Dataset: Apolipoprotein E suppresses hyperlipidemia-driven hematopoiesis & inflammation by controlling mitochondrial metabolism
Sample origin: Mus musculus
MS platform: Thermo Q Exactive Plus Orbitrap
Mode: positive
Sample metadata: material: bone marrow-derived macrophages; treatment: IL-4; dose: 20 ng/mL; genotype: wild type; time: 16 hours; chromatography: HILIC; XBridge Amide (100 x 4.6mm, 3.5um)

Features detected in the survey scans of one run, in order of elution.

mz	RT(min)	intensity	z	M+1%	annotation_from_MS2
619.1967	10.49	1.6e6	1	28
258.1101	10.52	8.4e6	1	9
146.1175	10.57	2.1e6	-	-
64.0164	10.60	2.6e6	-	-
104.9884	10.60	2.0e6	-	-
162.9977	10.63	4.8e6	-	-
266.9830	10.63	4.6e6	-	-
184.9797	10.63	3.8e6	-	-
348.9857	10.63	3.4e6	-	-
430.9886	10.63	2.8e6	-	-
512.9921	10.63	2.1e6	1	18
150.0138	10.63	1.9e6	-	-
594.9947	10.63	1.6e6	1	30
64.0160	10.68	2.1e8	-	-
105.9955	10.68	5.2e6	-	-
66.3335	10.71	2.7e6	-	-
543.9822	10.71	2.3e6	-	-
186.9882	10.73	3.9e6	-	-
104.9885	10.73	2.3e6	-	-
104.9923	10.79	2.7e8	-	-
64.0160	10.79	2.0e8	-	-
146.0188	10.82	7.4e7	-	-
238.0450	10.82	2.3e6	-	-
424.0331	10.82	1.9e6	-	-
260.0272	10.84	3.2e6	-	-
342.0299	10.84	2.6e6	1	14
105.9956	10.90	6.5e6	-	-
105.0423	10.92	1.1e8	-	-
666.9862	10.92	2.3e6	-	-
104.9885	10.95	2.2e6	-	-
584.9831	10.95	2.2e6	2	47
707.9867	10.95	1.8e6	-	-
187.0041	10.98	2.5e6	-	-
104.9960	10.98	1.8e6	-	-
226.9878	11.03	2.3e6	-	-
64.0160	11.06	2.1e8	-	-
192.0242	11.09	2.2e7	1	5
214.0062	11.09	2.1e7	1	6
460.0154	11.09	1.1e7	1	10
148.0604	11.09	6.7e6	1	7	glutamic acid, C5H9NO4 [M+H]+
104.9884	11.09	2.2e6	-	-
692.5178	11.09	1.8e6	2	64
296.0091	11.11	2.0e7	1	8
378.0121	11.11	1.3e7	1	12
542.0188	11.11	8.8e6	1	15
624.0205	11.11	7.3e6	1	18
105.9956	11.11	6.1e6	-	-
788.0260	11.11	5.5e6	1	17
706.0232	11.11	5.4e6	1	23
870.0286	11.11	3.4e6	1	23
774.5200	11.11	2.3e6	2	54
733.5196	11.11	2.2e6	1	23
856.5232	11.11	1.9e6	-	-
186.9884	11.14	3.9e6	-	-
651.5164	11.14	2.9e6	2	40
815.5226	11.14	2.1e6	1	16
105.0423	11.17	1.2e8	1	5
292.9595	11.17	2.7e6	-	-
82.0263	11.17	1.9e6	-	-
64.0159	11.20	2.0e8	1	3
526.9880	11.20	1.6e6	-	-
186.9870	11.22	3.9e6	-	-
104.9886	11.22	2.2e6	-	-
567.9892	11.22	1.6e6	-	-
374.9626	11.22	1.5e6	-	-
64.0160	11.28	2.1e8	1	3
625.9840	11.28	2.4e6	-	-
269.0136	11.28	2.4e6	-	-
64.0160	11.33	2.2e8	-	-
146.0188	11.33	7.6e7	-	-
186.9885	11.33	3.7e6	-	-
610.0046	11.36	5.4e6	1	14
692.0072	11.36	3.6e6	-	-
187.0047	11.36	2.8e6	-	-
774.0096	11.36	2.4e6	-	-
134.0446	11.36	2.0e6	-	-
104.9961	11.36	1.8e6	-	-
856.0123	11.36	1.7e6	-	-
644.5087	11.36	1.6e6	-	-
281.9935	11.39	2.3e7	1	6
363.9964	11.39	1.4e7	1	8
445.9994	11.39	9.1e6	1	11
83.0604	11.39	8.0e6	-	-
528.0028	11.39	7.0e6	1	14
200.9747	11.39	1.9e6	-	-
282.9776	11.39	1.6e6	-	-
178.0087	11.41	5.3e7	1	4
199.9906	11.41	2.0e7	1	4
260.0119	11.41	1.3e7	1	6
333.0279	11.41	4.4e6	-	-
355.0097	11.41	4.0e6	1	9
178.9927	11.41	2.9e6	-	-
376.9915	11.41	2.7e6	1	8
458.9949	11.41	2.0e6	-	-
219.0352	11.41	1.8e6	-	-
540.9982	11.41	1.6e6	-	-
134.0448	11.44	1.6e7	1	4	C4H8NO4+
114.0662	11.44	3.0e6	-	-
148.0604	11.44	2.0e6	1	6	glutamic acid, C5H9NO4 [M+H]+
83.0604	11.47	9.3e6	-	-
90.0550	11.52	5.3e6	-	-
310.1131	11.52	2.3e6	1	14
202.9693	11.55	6.8e6	1	5
114.0662	11.58	3.1e6	-	-
128.9535	11.63	3.5e6	-	-
64.0160	11.66	4.0e7	-	-
249.1082	11.69	4.4e6	1	9
104.9924	11.72	6.4e7	-	-
64.0160	11.72	3.9e7	-	-
83.0604	11.72	9.1e6	-	-
120.9663	11.74	4.4e6	-	-
219.0975	11.77	2.9e6	1	8
83.0604	11.80	9.5e6	-	-
81.0448	11.80	2.9e6	-	-
64.0160	11.83	3.0e7	-	-
157.1700	11.83	2.8e6	1	10
105.0423	11.86	2.3e7	-	-
83.0604	11.86	9.2e6	-	-
331.1110	11.86	2.8e6	1	11
64.0160	11.88	3.1e7	-	-
309.1291	11.88	5.0e6	1	12
216.9849	11.88	1.7e6	-	-
205.0819	11.91	1.8e6	1	8
191.0662	12.02	1.7e6	1	6
146.1652	12.05	2.6e6	1	7	spermidine, C7H19N3 [M+H]+
83.0604	12.14	9.0e6	-	-
664.1155	12.16	1.3e7	1	25
132.1019	12.16	4.2e6	-	-	C6H14NO2+
686.0967	12.16	3.5e6	1	23
325.0429	12.19	2.0e6	1	8
64.0160	12.22	1.8e7	-	-
123.0553	12.22	1.6e7	1	7
608.0885	12.25	3.4e6	1	20
630.0698	12.25	2.4e6	1	21
625.1143	12.25	2.2e6	1	19
64.0160	12.28	1.9e7	-	-
132.1019	12.31	4.0e6	-	-
104.9924	12.42	2.3e7	-	-
105.0423	12.48	1.3e7	-	-
615.1534	12.51	2.8e6	1	23
122.0812	12.56	5.1e6	-	-
142.9386	12.56	4.4e6	-	-
183.9652	12.56	3.1e6	-	-
164.9206	12.56	2.1e6	-	-
156.0768	12.56	1.8e6	-	-	histidine, C6H9N3O2 [M+H]+
90.0550	12.59	4.3e6	-	-
309.1291	12.59	3.2e6	1	19
147.0764	12.59	3.1e6	1	5	C5H10N2O3 [M+H]+
118.0863	12.59	1.8e6	-	-	C5H12NO2+
132.1019	12.62	4.5e6	1	6	C6H14NO2+
353.9740	12.62	2.0e6	-	-
248.0350	12.62	1.7e6	-	-
132.0768	12.65	3.8e7	-	-
170.0577	12.65	1.1e7	1	5
83.0604	12.65	1.1e7	-	-
156.0419	12.68	4.9e6	-	-
212.0429	12.71	3.1e8	1	4	Phosphocreatine, C4H10N3O5P [M+H]+
423.0786	12.71	2.6e7	1	8
114.0662	12.71	1.5e7	1	5
634.1134	12.71	4.7e6	1	16
213.0403	12.71	3.1e6	-	-
290.0203	12.71	2.0e6	-	-
132.0768	12.73	4.1e7	1	4
234.0249	12.73	4.0e7	1	4
216.0143	12.73	8.6e6	1	5
445.0605	12.73	7.3e6	1	9
212.0390	12.73	6.7e6	-	-
249.9989	12.73	5.3e6	1	4
656.0956	12.73	2.1e6	1	15
256.0069	12.76	1.7e6	1	5
367.0774	12.76	1.7e6	1	9
156.0420	12.79	1.3e7	1	3
237.9963	12.79	2.6e6	1	4
114.0662	12.82	2.0e7	1	4
118.0862	12.82	1.8e6	-	-	C5H12NO2+
129.1022	12.82	1.8e6	1	6
584.0885	12.84	2.9e6	1	17
178.0240	12.84	2.8e6	1	2
83.0604	12.90	9.6e6	-	-
186.9954	12.96	6.2e6	1	4
120.9663	12.98	2.3e6	1	2
132.1020	13.10	4.3e6	-	-	C6H14NO2+
185.9903	13.10	4.0e6	-	-
90.0550	13.10	3.9e6	-	-
81.0448	13.10	2.6e6	-	-
142.0264	13.15	7.5e7	1	0
164.0083	13.15	1.1e7	1	2
283.0454	13.15	7.1e6	1	5
205.0349	13.15	3.3e6	1	4
305.0273	13.15	3.0e6	1	4
143.0298	13.15	1.7e6	-	-
104.9924	13.21	7.8e6	-	-
146.1651	13.24	2.2e6	1	8	spermidine, C7H19N3 [M+H]+
428.0364	13.26	4.9e6	1	10
105.0423	13.32	9.2e6	-	-
203.1503	13.38	9.9e6	1	8
146.1651	13.38	2.0e6	-	-	spermidine, C7H19N3 [M+H]+
198.0275	13.43	2.1e6	1	2
90.0550	13.74	3.5e6	-	-
114.0662	13.77	8.4e6	-	-
